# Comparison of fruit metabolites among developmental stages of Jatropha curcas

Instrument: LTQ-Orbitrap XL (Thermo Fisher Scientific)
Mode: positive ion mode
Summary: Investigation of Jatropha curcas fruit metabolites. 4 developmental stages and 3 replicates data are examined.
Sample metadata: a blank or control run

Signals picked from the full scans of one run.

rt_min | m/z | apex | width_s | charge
0.20 | 121.122 | 1.6e6 | 8 | -
0.39 | 158.003 | 7.5e5 | 83 | -
0.42 | 102.091 | 1.9e6 | 23 | -
0.42 | 121.122 | 1.8e6 | 21 | -
0.45 | 177.034 | 3.0e5 | 34 | -
0.95 | 103.112 | 6.7e5 | 17 | -
0.98 | 121.122 | 1.9e6 | 8 | -
1.11 | 121.122 | 1.9e6 | 13 | -
1.17 | 102.091 | 2.0e6 | 11 | -
1.33 | 121.122 | 2.0e6 | 30 | -
1.36 | 102.091 | 2.0e6 | 15 | -
1.36 | 103.112 | 6.7e5 | 13 | -
1.42 | 102.091 | 1.5e6 | 9 | -
1.64 | 102.091 | 1.8e6 | 19 | -
1.67 | 177.034 | 3.4e5 | 67 | 1
1.70 | 103.112 | 6.5e5 | 17 | -
1.95 | 102.091 | 2.1e6 | 7 | -
1.98 | 177.034 | 3.4e5 | 46 | -
2.01 | 102.091 | 2.0e6 | 6 | -
2.01 | 103.112 | 7.2e5 | 22 | -
2.17 | 102.091 | 1.8e6 | 7 | -
2.26 | 121.122 | 2.2e6 | 13 | -
2.38 | 121.122 | 2.0e6 | 7 | -
2.38 | 102.091 | 1.7e6 | 9 | -
2.38 | 103.112 | 7.1e5 | 11 | -
2.51 | 102.091 | 1.7e6 | 9 | -
2.57 | 121.122 | 2.2e6 | 7 | -
2.72 | 103.112 | 7.6e5 | 28 | -
2.88 | 121.122 | 2.3e6 | 17 | -
2.88 | 103.112 | 7.8e5 | 7 | -
2.91 | 102.091 | 2.3e6 | 7 | -
2.94 | 158.003 | 7.7e5 | 156 | -
2.94 | 177.034 | 3.8e5 | 28 | 1
2.97 | 121.122 | 2.4e6 | 11 | -
3.13 | 121.122 | 2.4e6 | 9 | -
3.13 | 102.091 | 2.2e6 | 19 | -
3.13 | 177.034 | 3.0e5 | 7 | 1
3.25 | 102.091 | 2.3e6 | 22 | -
3.25 | 103.112 | 8.1e5 | 13 | -
3.37 | 102.091 | 2.0e6 | 7 | -
3.41 | 121.122 | 2.3e6 | 13 | -
3.41 | 103.112 | 7.4e5 | 17 | -
3.59 | 102.091 | 2.3e6 | 24 | -
3.71 | 121.122 | 2.3e6 | 19 | -
3.81 | 103.112 | 8.7e5 | 19 | -
3.84 | 177.034 | 3.4e5 | 48 | -
4.03 | 121.122 | 2.0e6 | 13 | -
4.03 | 235.185 | 7.7e4 | 108 | -
4.12 | 250.050 | 8.2e4 | 194 | -
4.15 | 121.122 | 2.2e6 | 22 | -
4.18 | 103.112 | 7.5e5 | 30 | -
4.18 | 177.034 | 3.3e5 | 30 | -
4.37 | 102.091 | 2.2e6 | 19 | -
4.37 | 183.101 | 2.2e5 | 127 | -
4.49 | 121.122 | 2.2e6 | 6 | -
4.59 | 102.091 | 2.0e6 | 7 | -
4.71 | 125.986 | 5.1e5 | 8 | -
4.74 | 102.091 | 1.7e6 | 11 | -
4.74 | 167.013 | 2.9e5 | 9 | -
4.74 | 553.260 | 1.3e5 | 11 | 3
4.74 | 171.991 | 8.2e4 | 13 | -
4.77 | 149.953 | 7.9e4 | 9 | -
4.80 | 102.091 | 2.3e6 | 13 | -
4.80 | 103.112 | 7.1e5 | 8 | -
4.84 | 121.122 | 2.2e6 | 47 | -
4.90 | 121.122 | 2.1e6 | 8 | -
4.93 | 103.112 | 7.3e5 | 13 | -
5.02 | 158.003 | 8.1e5 | 81 | -
5.02 | 177.034 | 3.3e5 | 39 | -
5.06 | 102.091 | 2.3e6 | 11 | -
5.12 | 102.091 | 2.0e6 | 9 | -
5.24 | 103.112 | 7.0e5 | 19 | -
5.30 | 102.091 | 2.3e6 | 13 | -
5.30 | 121.122 | 1.9e6 | 9 | -
5.34 | 1123.677 | 3.4e5 | 13 | 1
5.34 | 821.405 | 2.9e5 | 9 | 2
5.34 | 832.396 | 9.0e4 | 9 | 2
5.56 | 102.091 | 2.3e6 | 17 | -
5.56 | 158.003 | 7.8e5 | 39 | -
5.59 | 121.122 | 2.2e6 | 41 | -
5.59 | 177.034 | 3.6e5 | 28 | -
5.77 | 102.091 | 2.3e6 | 19 | -
5.90 | 207.985 | 1.1e5 | 11 | -
5.99 | 121.122 | 1.9e6 | 7 | -
6.05 | 177.034 | 3.1e5 | 28 | -
6.12 | 235.185 | 8.0e4 | 43 | 1
6.18 | 185.117 | 1.8e5 | 510 | -
6.21 | 102.091 | 2.2e6 | 17 | -
6.21 | 177.034 | 3.6e5 | 13 | -
6.27 | 103.112 | 6.8e5 | 17 | -
6.33 | 102.091 | 2.2e6 | 23 | -
6.46 | 102.091 | 2.0e6 | 9 | -
6.46 | 121.122 | 2.0e6 | 8 | -
6.49 | 103.112 | 6.7e5 | 15 | -
6.59 | 102.091 | 1.9e6 | 13 | -
6.68 | 177.034 | 3.0e5 | 13 | -
6.71 | 157.086 | 1.7e5 | 485 | -
6.81 | 121.122 | 2.0e6 | 23 | -
6.90 | 102.091 | 2.3e6 | 23 | -
7.09 | 121.122 | 1.9e6 | 23 | -
7.09 | 201.008 | 1.6e5 | 8 | -
7.12 | 158.003 | 1.0e6 | 68 | -
7.12 | 177.034 | 3.7e5 | 34 | -
7.12 | 141.091 | 1.0e5 | 350 | -
7.15 | 102.091 | 2.3e6 | 23 | -
7.15 | 183.101 | 2.0e5 | 449 | -
7.15 | 541.281 | 8.0e4 | 19 | -
7.18 | 149.002 | 2.0e5 | 23 | -
7.18 | 190.029 | 1.3e5 | 23 | -
7.18 | 195.026 | 1.0e5 | 28 | -
7.21 | 121.122 | 1.3e6 | 13 | -
7.34 | 241.050 | 1.1e5 | 32 | -
7.46 | 102.091 | 1.6e6 | 11 | -
7.56 | 121.122 | 1.3e6 | 11 | -
7.62 | 102.091 | 1.7e6 | 6 | -
7.72 | 102.091 | 2.0e6 | 21 | -
7.72 | 195.063 | 9.1e4 | 386 | -
7.75 | 121.122 | 1.5e6 | 15 | -
7.84 | 177.034 | 3.1e5 | 26 | -
8.00 | 177.034 | 3.2e5 | 8 | -
8.06 | 103.112 | 5.8e5 | 57 | -
8.12 | 102.091 | 2.2e6 | 25 | -
8.12 | 235.185 | 8.0e4 | 59 | -
8.19 | 177.034 | 3.2e5 | 13 | -
8.25 | 121.122 | 1.9e6 | 8 | -
8.25 | 103.112 | 6.3e5 | 13 | -
8.31 | 121.122 | 1.8e6 | 8 | -
8.41 | 121.122 | 1.8e6 | 11 | -
8.44 | 102.091 | 2.3e6 | 13 | -
8.44 | 103.112 | 6.3e5 | 11 | -
8.50 | 103.112 | 6.5e5 | 13 | -
8.53 | 121.122 | 1.9e6 | 19 | -
8.63 | 103.112 | 6.3e5 | 21 | -
8.69 | 158.003 | 8.9e5 | 57 | -
8.82 | 102.091 | 1.9e6 | 8 | -
8.88 | 102.091 | 2.5e6 | 13 | -
8.91 | 177.034 | 3.1e5 | 15 | -
9.04 | 121.122 | 1.8e6 | 21 | -
9.07 | 102.091 | 2.3e6 | 11 | -
9.20 | 121.122 | 1.8e6 | 8 | -
9.20 | 158.003 | 9.3e5 | 21 | -
9.29 | 103.112 | 6.6e5 | 30 | -
9.42 | 102.091 | 2.1e6 | 8 | -
9.51 | 102.091 | 2.4e6 | 17 | -
9.51 | 158.003 | 9.8e5 | 32 | -
9.51 | 134.987 | 1.7e5 | 272 | -
9.55 | 121.122 | 2.3e6 | 17 | -
9.55 | 103.112 | 7.4e5 | 25 | -
9.64 | 121.122 | 2.1e6 | 11 | -
9.64 | 177.034 | 3.7e5 | 47 | -
9.71 | 121.122 | 2.3e6 | 13 | -
9.74 | 102.091 | 2.3e6 | 6 | -
9.80 | 121.122 | 1.9e6 | 8 | -
9.86 | 102.091 | 2.5e6 | 17 | -
9.89 | 177.034 | 3.2e5 | 8 | -
10.15 | 102.091 | 2.5e6 | 13 | -
10.18 | 121.122 | 1.7e6 | 11 | -
10.24 | 177.034 | 3.3e5 | 25 | -
10.27 | 103.112 | 6.2e5 | 21 | -
10.46 | 235.185 | 8.1e4 | 57 | -
10.50 | 102.091 | 2.1e6 | 13 | -
10.50 | 121.122 | 1.7e6 | 10 | -
10.50 | 177.034 | 3.2e5 | 23 | -
10.53 | 158.003 | 9.8e5 | 10 | -
10.56 | 121.122 | 1.8e6 | 11 | -
10.69 | 102.091 | 2.2e6 | 11 | -
10.75 | 103.112 | 5.7e5 | 8 | -
10.88 | 102.091 | 2.3e6 | 15 | -
10.91 | 158.003 | 9.4e5 | 11 | -
10.91 | 103.112 | 5.8e5 | 23 | -
10.91 | 177.034 | 3.1e5 | 13 | -
10.97 | 121.122 | 1.7e6 | 36 | -
11.04 | 102.091 | 2.1e6 | 13 | -
11.07 | 177.034 | 3.2e5 | 23 | -
11.19 | 158.003 | 1.1e6 | 63 | -
11.32 | 121.122 | 1.6e6 | 13 | -
11.35 | 103.112 | 5.5e5 | 27 | -
11.45 | 121.122 | 1.4e6 | 12 | -
11.48 | 102.091 | 2.4e6 | 19 | -
11.48 | 177.034 | 3.1e5 | 15 | -
11.51 | 171.101 | 1.6e5 | 521 | -
11.61 | 102.091 | 2.0e6 | 8 | -
11.61 | 121.122 | 1.5e6 | 36 | -
11.71 | 141.091 | 8.5e4 | 251 | -
11.77 | 102.091 | 2.2e6 | 8 | -
11.86 | 102.091 | 2.5e6 | 15 | -
11.90 | 177.034 | 2.6e5 | 9 | -
12.02 | 158.003 | 1.1e6 | 34 | -
12.18 | 177.034 | 2.9e5 | 44 | -
12.21 | 102.091 | 2.5e6 | 10 | -
12.21 | 121.122 | 1.1e6 | 27 | -
12.31 | 102.091 | 2.4e6 | 32 | -
12.34 | 269.081 | 1.6e5 | 219 | -
12.34 | 227.034 | 1.0e5 | 144 | -
12.37 | 204.027 | 2.7e5 | 418 | -
12.50 | 103.112 | 3.2e5 | 111 | -
12.53 | 121.122 | 9.7e5 | 19 | -
12.82 | 121.122 | 8.2e5 | 31 | -
12.85 | 250.050 | 1.9e5 | 115 | -
12.85 | 209.024 | 8.8e4 | 122 | -
